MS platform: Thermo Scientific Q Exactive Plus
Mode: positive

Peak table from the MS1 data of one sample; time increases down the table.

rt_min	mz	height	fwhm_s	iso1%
7.54	666.3901	3.5e6	10	29
7.54	342.2122	3.1e6	6	32
7.54	333.6989	1.8e6	6	27
7.54	325.1857	1.1e6	6	31
7.54	247.1078	6.5e5	4	13
7.55	303.1703	2.2e6	5	17
7.55	518.2803	9.2e5	10	22
7.55	474.2905	6.3e5	8	21
7.57	308.1493	9.4e5	4	17
7.57	680.3695	5.4e5	10	39
7.58	182.0812	1.8e6	4	9
7.58	325.1759	1.5e6	4	18
7.58	258.1527	1.0e6	3	25
7.58	164.0706	9.8e5	4	11
7.59	319.1653	5.3e5	13	19
7.61	679.4108	1.3e6	4	31
7.61	371.2514	1.1e6	4	39
7.61	376.1869	4.8e5	4	-
7.61	724.4684	4.5e5	4	40
7.62	140.1070	4.6e5	6	-
7.63	710.4162	1.9e6	10	35
7.63	338.1936	9.6e5	4	28
7.63	369.0969	8.0e5	3	21
7.63	346.7068	6.1e5	4	23
7.63	341.1021	4.8e5	3	18
7.65	528.2546	1.4e6	3	27
7.65	188.1282	6.4e5	4	-
7.65	496.3035	4.6e5	11	51
7.66	409.2592	7.9e5	10	39
7.68	395.1964	1.5e6	4	25
7.68	237.0758	6.8e5	4	13
7.68	383.2425	4.5e5	4	-
7.69	399.2461	2.2e6	4	38
7.69	299.1126	1.7e6	4	14
7.69	390.7327	9.2e5	4	38
7.69	321.0945	6.8e5	4	16
7.69	382.2196	6.6e5	3	30
7.69	622.4004	4.9e5	5	27
7.70	492.2911	1.6e6	3	24
7.70	531.3005	1.2e6	4	22
